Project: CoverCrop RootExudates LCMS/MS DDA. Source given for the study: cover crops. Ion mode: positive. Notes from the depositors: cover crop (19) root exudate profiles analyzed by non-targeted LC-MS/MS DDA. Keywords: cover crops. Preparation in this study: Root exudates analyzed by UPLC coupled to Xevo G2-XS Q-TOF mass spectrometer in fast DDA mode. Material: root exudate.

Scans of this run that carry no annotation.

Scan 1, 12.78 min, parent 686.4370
```
415.0515 (100)
```

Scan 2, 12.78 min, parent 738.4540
```
131.0820 (1)
133.0927 (1)
155.1109 (1)
162.1267 (1)
177.1100 (1)
199.1269 (1)
413.2744 (1)
471.7787 (1)
533.4200 (1)
695.9351 (1)
708.4575 (2)
708.9957 (1)
709.4741 (1)
709.4949 (1)
738.4636 (100)
```

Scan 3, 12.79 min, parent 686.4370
```
686.4481 (100)
```

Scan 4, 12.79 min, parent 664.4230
```
664.4351 (100)
664.4957 (1)
```

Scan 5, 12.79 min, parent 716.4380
```
177.1202 (31)
199.1279 (44)
277.1898 (27)
607.4803 (37)
686.4277 (20)
686.4485 (21)
686.9412 (38)
686.9598 (91)
687.4521 (100)
687.9445 (35)
```

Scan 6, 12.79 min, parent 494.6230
```
69.0670 (28)
89.0640 (31)
151.1050 (85)
181.0163 (31)
195.1768 (30)
200.9716 (36)
203.1718 (28)
239.2071 (27)
252.8144 (37)
293.2026 (36)
302.1474 (27)
315.1962 (39)
316.1875 (100)
317.0503 (36)
369.1958 (31)
380.1711 (34)
386.0639 (49)
386.3392 (34)
408.1881 (30)
413.1353 (30)
414.3382 (36)
438.1794 (30)
```

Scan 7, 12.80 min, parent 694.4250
```
117.0957 (37)
133.0838 (59)
133.0956 (100)
155.1035 (45)
177.1091 (71)
239.1621 (62)
241.1214 (36)
341.2186 (25)
341.3415 (66)
509.3169 (27)
582.7020 (24)
626.5396 (28)
664.9317 (45)
665.9294 (31)
665.9535 (27)
```

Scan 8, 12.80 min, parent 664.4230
```
664.4354 (100)
664.5461 (1)
```

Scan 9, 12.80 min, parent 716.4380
```
89.0613 (83)
177.1109 (55)
375.3182 (35)
475.3158 (31)
686.4473 (51)
686.9505 (100)
687.4373 (76)
687.4585 (31)
```

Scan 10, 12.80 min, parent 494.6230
```
128.9548 (36)
151.1462 (31)
164.9209 (34)
189.0099 (34)
215.0654 (60)
217.0367 (34)
223.8794 (31)
230.1029 (45)
287.0421 (34)
331.1543 (31)
348.1286 (48)
353.2873 (38)
413.2657 (38)
414.3291 (69)
415.3317 (47)
417.3437 (43)
448.4645 (100)
455.2882 (31)
483.7768 (31)
```

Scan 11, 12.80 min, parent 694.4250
```
133.0845 (1)
133.0923 (1)
177.1190 (1)
199.1273 (1)
221.1414 (1)
265.1790 (1)
664.4453 (1)
664.9318 (1)
665.4355 (1)
665.4705 (1)
694.4352 (100)
```

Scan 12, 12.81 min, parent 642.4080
```
642.4233 (100)
```

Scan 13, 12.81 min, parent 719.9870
```
89.0589 (5)
133.0857 (10)
144.0867 (15)
166.0920 (6)
188.0985 (5)
265.1705 (10)
464.3192 (7)
534.5808 (5)
575.3777 (7)
584.1812 (6)
613.3370 (5)
628.3846 (5)
663.2886 (6)
665.5645 (15)
682.4778 (7)
686.4046 (15)
686.4419 (74)
686.4678 (100)
686.9514 (93)
687.4573 (24)
697.9315 (9)
702.4154 (6)
```

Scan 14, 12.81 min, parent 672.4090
```
89.0615 (86)
107.9668 (67)
124.0854 (65)
133.0846 (82)
155.1024 (100)
177.1162 (85)
221.1495 (67)
311.2057 (61)
375.7330 (41)
509.4184 (60)
547.8729 (80)
643.4111 (49)
```

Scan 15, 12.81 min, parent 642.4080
```
642.4225 (100)
```

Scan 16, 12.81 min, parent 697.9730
```
89.0588 (7)
133.0852 (15)
133.1006 (10)
144.0752 (9)
158.0982 (6)
166.0955 (9)
188.0957 (6)
332.1823 (5)
438.3171 (6)
498.2500 (6)
592.8796 (9)
655.4420 (6)
657.3840 (8)
664.4298 (100)
664.4524 (43)
664.9116 (9)
664.9428 (86)
665.4248 (15)
665.4438 (26)
665.9384 (10)
670.4441 (16)
677.4401 (6)
```

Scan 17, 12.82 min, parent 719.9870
```
686.4518 (100)
686.9467 (33)
686.9698 (16)
687.4301 (5)
687.4465 (5)
```

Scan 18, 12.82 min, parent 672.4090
```
89.0572 (62)
133.0845 (59)
133.0940 (100)
173.1148 (49)
177.1124 (51)
177.1198 (45)
221.1350 (75)
266.1903 (96)
642.4202 (84)
642.9153 (82)
643.4265 (46)
```

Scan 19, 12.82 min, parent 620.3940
```
620.4096 (100)
620.7443 (1)
```

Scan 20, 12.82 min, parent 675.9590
```
144.0813 (8)
166.0925 (8)
188.1049 (7)
254.1382 (5)
292.2949 (4)
330.0240 (5)
392.3806 (4)
489.2931 (4)
588.5927 (6)
642.4248 (100)
642.9300 (39)
643.4258 (17)
643.9511 (8)
658.8954 (5)
```

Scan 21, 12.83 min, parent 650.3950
```
89.0627 (28)
133.0821 (21)
133.0916 (59)
177.1116 (100)
309.1957 (47)
532.7349 (35)
620.4105 (36)
620.9227 (35)
621.3982 (44)
621.4227 (45)
```

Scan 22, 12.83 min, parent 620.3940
```
620.4090 (100)
```

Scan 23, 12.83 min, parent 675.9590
```
71.0946 (6)
144.0769 (9)
309.1989 (5)
314.2452 (14)
484.3146 (6)
503.3222 (6)
535.1165 (14)
552.3396 (5)
642.4235 (100)
642.9243 (61)
643.4164 (16)
643.4397 (16)
657.4498 (7)
```

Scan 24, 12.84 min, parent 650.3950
```
89.0620 (45)
97.1069 (57)
117.0931 (74)
133.0861 (52)
133.0935 (43)
155.1001 (61)
398.8720 (43)
432.2382 (49)
552.2554 (52)
620.4080 (61)
620.4354 (95)
620.9122 (89)
620.9390 (50)
621.4164 (100)
621.9236 (74)
```

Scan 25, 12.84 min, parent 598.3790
```
598.3332 (1)
598.3970 (100)
```

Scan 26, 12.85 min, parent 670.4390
```
361.1891 (11)
642.4142 (88)
642.4491 (25)
642.9224 (100)
```

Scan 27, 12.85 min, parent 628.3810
```
89.0583 (58)
117.0898 (30)
125.1389 (26)
128.1516 (24)
133.0832 (88)
133.0945 (100)
146.1019 (48)
159.1059 (20)
177.1123 (50)
177.1217 (28)
199.1234 (33)
281.8536 (25)
336.9117 (19)
337.0349 (26)
344.3115 (38)
389.8115 (18)
513.3089 (18)
556.5670 (39)
598.4034 (46)
598.4272 (52)
598.8953 (67)
599.3970 (84)
```

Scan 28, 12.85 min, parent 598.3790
```
598.3965 (100)
```

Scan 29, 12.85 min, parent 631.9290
```
111.1178 (16)
129.0509 (13)
134.0863 (14)
144.0719 (14)
166.0869 (15)
177.1126 (28)
195.8955 (19)
254.1507 (16)
262.9665 (14)
303.1448 (18)
341.3487 (15)
379.2904 (13)
429.2838 (20)
496.4013 (27)
534.3887 (16)
559.3950 (15)
576.8827 (15)
587.0023 (19)
598.3929 (100)
598.8826 (53)
598.9048 (78)
604.4745 (19)
```

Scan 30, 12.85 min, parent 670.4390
```
642.4065 (31)
642.4235 (59)
642.4445 (67)
642.9212 (100)
```

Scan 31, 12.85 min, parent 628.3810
```
89.0609 (30)
89.0658 (24)
107.9667 (20)
111.0720 (27)
133.0801 (56)
133.0894 (95)
150.1139 (50)
177.1022 (28)
177.1137 (58)
340.6978 (33)
341.3586 (27)
355.2411 (25)
357.2470 (23)
503.3359 (38)
598.3934 (100)
598.4255 (70)
599.4094 (93)
```

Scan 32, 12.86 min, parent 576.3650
```
576.3842 (100)
576.7029 (1)
```

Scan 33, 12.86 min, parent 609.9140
```
97.0974 (26)
134.0907 (48)
144.0775 (67)
166.0912 (45)
210.1186 (21)
274.1502 (21)
290.1662 (21)
305.1598 (22)
357.3929 (100)
377.2204 (25)
455.3306 (21)
513.3744 (22)
514.4329 (25)
572.4786 (25)
576.3744 (22)
576.4028 (94)
576.8813 (92)
```

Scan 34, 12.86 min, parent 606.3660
```
89.0568 (80)
89.0640 (19)
117.0907 (39)
117.0973 (20)
124.0801 (25)
133.0897 (100)
155.0924 (36)
175.0932 (33)
177.1142 (70)
177.1217 (59)
221.1355 (26)
285.1093 (23)
382.2382 (31)
386.3795 (19)
393.6814 (29)
549.4254 (25)
576.3839 (97)
576.8874 (26)
576.9045 (25)
577.8864 (28)
584.3671 (25)
586.6619 (52)
```

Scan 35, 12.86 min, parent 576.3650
```
576.3829 (100)
```

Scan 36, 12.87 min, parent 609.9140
```
89.0589 (10)
97.1011 (10)
133.0897 (25)
144.0749 (39)
165.0515 (10)
166.0901 (11)
188.1140 (23)
210.1902 (27)
334.0112 (13)
377.2008 (10)
394.2204 (14)
401.1430 (12)
417.3246 (13)
439.1888 (13)
440.9606 (10)
455.3464 (10)
570.3094 (11)
576.2751 (10)
576.3845 (100)
576.8709 (12)
576.8921 (32)
577.3683 (18)
```

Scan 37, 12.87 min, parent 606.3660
```
89.0595 (30)
104.9738 (17)
113.1335 (17)
116.1122 (17)
133.0859 (100)
134.0920 (21)
177.1142 (36)
199.1280 (15)
221.1459 (43)
222.1468 (19)
263.1461 (19)
378.4291 (20)
387.3195 (27)
407.3766 (35)
465.3650 (17)
565.7235 (27)
576.3759 (62)
576.8832 (35)
577.3761 (55)
577.3953 (39)
577.4147 (16)
577.8959 (23)
```

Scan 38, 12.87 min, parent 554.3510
```
554.3698 (100)
```

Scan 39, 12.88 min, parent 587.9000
```
89.0595 (100)
133.0909 (86)
144.0802 (61)
188.1019 (29)
221.1499 (30)
227.1259 (31)
268.2192 (29)
280.0966 (30)
281.0919 (37)
289.1588 (39)
327.2475 (30)
351.2642 (36)
375.1994 (29)
377.2164 (37)
386.2572 (61)
441.3067 (27)
448.1590 (57)
506.0018 (57)
554.3644 (41)
554.3859 (66)
554.8694 (75)
560.3549 (32)
```

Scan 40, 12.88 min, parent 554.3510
```
554.3700 (100)
```

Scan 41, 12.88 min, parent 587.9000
```
85.0960 (44)
89.0608 (36)
166.0932 (44)
175.1111 (42)
188.0935 (38)
219.1292 (48)
271.1401 (36)
289.1588 (52)
324.7677 (38)
327.2261 (56)
333.2001 (52)
343.8305 (36)
397.0899 (48)
465.2987 (70)
483.3570 (36)
506.9997 (38)
554.3510 (81)
554.3717 (100)
554.3881 (65)
554.8763 (40)
556.4550 (36)
565.9873 (40)
```

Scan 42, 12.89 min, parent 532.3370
```
133.0901 (100)
```

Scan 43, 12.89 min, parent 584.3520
```
89.0598 (100)
97.0981 (12)
123.1175 (12)
133.0850 (36)
155.0965 (13)
161.9264 (15)
174.0663 (12)
179.1500 (17)
255.1764 (23)
371.2179 (14)
371.2297 (13)
395.2540 (15)
449.2424 (23)
530.8045 (52)
553.3212 (13)
554.3383 (13)
554.3884 (14)
554.8681 (29)
554.8917 (18)
555.3545 (24)
555.3898 (24)
555.8687 (15)
```

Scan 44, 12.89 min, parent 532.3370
```
532.3577 (100)
532.4075 (1)
```

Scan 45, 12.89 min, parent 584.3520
```
73.0328 (23)
85.0983 (16)
87.0481 (13)
89.0640 (13)
133.0915 (28)
214.1055 (13)
227.0241 (14)
233.0851 (22)
248.1707 (32)
259.1014 (32)
301.0697 (19)
370.2318 (15)
371.2262 (22)
401.2425 (13)
421.0315 (19)
549.3799 (28)
554.3597 (13)
554.3885 (32)
554.8672 (100)
555.3641 (25)
555.3851 (30)
562.7116 (23)
```

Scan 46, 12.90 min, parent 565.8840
```
85.1025 (18)
149.1414 (21)
166.0909 (23)
210.1127 (19)
245.1095 (20)
264.2156 (19)
269.1940 (28)
291.1870 (19)
308.0812 (23)
331.0488 (21)
335.1814 (19)
435.2216 (21)
451.7874 (36)
475.3208 (34)
481.1255 (38)
507.8431 (19)
513.4026 (20)
532.3470 (43)
532.3665 (59)
532.8561 (100)
532.8808 (23)
547.8124 (27)
```

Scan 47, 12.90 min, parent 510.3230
```
133.0868 (71)
239.1455 (38)
311.8868 (100)
332.2233 (34)
342.1620 (43)
470.0010 (35)
```

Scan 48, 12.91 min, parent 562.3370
```
69.0661 (29)
89.0665 (63)
139.0395 (27)
155.0984 (29)
175.0964 (50)
177.1177 (52)
225.0309 (30)
282.0602 (26)
289.2531 (34)
331.1805 (28)
341.3418 (35)
440.8166 (26)
481.1484 (27)
532.3480 (27)
532.3646 (57)
532.8412 (32)
532.8600 (95)
532.8878 (100)
533.3515 (32)
533.3711 (91)
533.8683 (26)
545.3907 (29)
```

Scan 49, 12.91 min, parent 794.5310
```
147.1114 (1)
214.1400 (1)
247.0682 (1)
307.2056 (1)
449.3437 (1)
485.2218 (1)
531.2560 (1)
563.5272 (1)
576.3730 (1)
582.3959 (1)
601.6537 (1)
658.3932 (1)
661.9531 (1)
738.0757 (1)
738.4696 (1)
753.1638 (1)
760.1077 (1)
760.9974 (1)
780.0060 (1)
786.9767 (1)
790.0817 (1)
794.5354 (100)
```

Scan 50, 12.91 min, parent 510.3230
```
89.0565 (67)
155.1071 (100)
```

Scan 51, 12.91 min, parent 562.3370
```
85.0969 (12)
85.1012 (15)
90.0688 (27)
141.0956 (14)
167.0695 (16)
177.1086 (11)
219.2236 (13)
246.0745 (15)
293.1429 (14)
304.3125 (12)
307.1888 (16)
320.9507 (11)
508.3251 (15)
516.4601 (28)
527.4029 (14)
530.3455 (14)
532.3568 (56)
532.8489 (54)
532.8742 (16)
533.3692 (100)
533.8683 (16)
544.3703 (18)
```

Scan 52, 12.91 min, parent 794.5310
```
205.0918 (3)
212.1508 (1)
232.1267 (1)
340.7197 (1)
480.1446 (1)
487.5312 (1)
532.3519 (1)
534.3638 (1)
548.3027 (1)
585.1141 (1)
650.3867 (2)
665.6697 (1)
684.1041 (1)
698.4554 (1)
705.9981 (1)
729.0262 (2)
729.0748 (1)
741.5672 (1)
765.5188 (1)
769.0084 (2)
772.4943 (1)
794.5314 (100)
```

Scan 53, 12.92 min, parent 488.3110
```
124.0872 (100)
144.9280 (34)
219.1998 (18)
233.1141 (22)
250.1032 (21)
273.2256 (20)
309.0844 (20)
330.0853 (27)
429.0918 (28)
444.3650 (19)
447.3428 (18)
449.2857 (34)
470.4250 (23)
```

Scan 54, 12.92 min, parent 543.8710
```
134.0877 (58)
139.9230 (100)
159.1000 (58)
211.1767 (42)
231.1023 (53)
236.9362 (63)
278.2072 (51)
283.1917 (81)
349.1955 (42)
380.7963 (49)
390.2372 (60)
429.1208 (42)
457.3164 (58)
493.7472 (51)
503.3681 (51)
510.3361 (44)
510.3530 (56)
516.2748 (77)
```

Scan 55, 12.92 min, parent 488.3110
```
80.0543 (63)
80.0585 (34)
93.0725 (42)
97.1057 (38)
112.1506 (27)
133.0901 (100)
173.1336 (30)
177.1327 (38)
251.0681 (45)
260.0980 (29)
335.0452 (27)
374.7188 (27)
374.9326 (47)
410.0602 (32)
429.3573 (42)
447.2909 (27)
448.0238 (27)
471.3989 (51)
472.3742 (29)
```

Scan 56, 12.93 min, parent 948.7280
```
89.0634 (3)
116.0890 (2)
127.1516 (2)
131.0712 (1)
133.0952 (1)
155.1847 (2)
177.1133 (2)
201.1162 (1)
341.3453 (3)
385.3718 (3)
441.2724 (2)
530.3259 (1)
554.8763 (1)
628.5397 (1)
653.3289 (2)
695.5787 (1)
797.7122 (2)
821.2770 (1)
931.6884 (18)
932.6827 (3)
932.7055 (2)
948.7210 (100)
```

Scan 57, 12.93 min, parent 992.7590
```
57.0745 (3)
87.0472 (3)
133.0801 (8)
177.1149 (5)
178.1280 (3)
255.7847 (3)
291.2115 (3)
385.3833 (6)
395.2263 (3)
577.4359 (4)
605.5150 (3)
607.1422 (3)
610.6949 (3)
694.5611 (3)
760.4598 (4)
762.5565 (3)
843.6536 (4)
869.5914 (3)
975.7297 (28)
976.7050 (6)
976.7361 (12)
992.7712 (100)
```

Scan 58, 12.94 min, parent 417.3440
```
139.0676 (38)
163.0533 (35)
167.0468 (35)
168.0351 (38)
189.0762 (54)
205.1168 (40)
232.0735 (81)
265.1808 (38)
285.2496 (38)
305.1277 (100)
311.2615 (37)
335.8227 (79)
358.1255 (37)
```

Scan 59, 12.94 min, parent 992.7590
```
89.0617 (22)
133.0842 (11)
133.0942 (6)
135.1063 (4)
177.1127 (4)
263.1457 (4)
282.7529 (5)
341.3459 (9)
510.3221 (5)
640.7149 (5)
649.5599 (21)
709.4808 (7)
723.4591 (22)
836.1719 (10)
895.5820 (5)
897.3173 (6)
946.7897 (5)
947.5945 (5)
975.3165 (7)
975.7388 (20)
976.7454 (23)
992.7707 (100)
```

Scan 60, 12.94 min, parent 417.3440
```
144.9403 (70)
145.1001 (97)
147.1158 (78)
161.0383 (57)
163.0441 (100)
191.1135 (73)
251.2375 (54)
289.1326 (54)
308.1642 (54)
311.2748 (49)
312.1410 (65)
312.2944 (95)
317.3272 (49)
323.0630 (51)
329.2236 (49)
330.1993 (59)
335.8396 (49)
337.2025 (89)
374.2513 (54)
377.3530 (70)
378.1017 (84)
400.2492 (51)
```
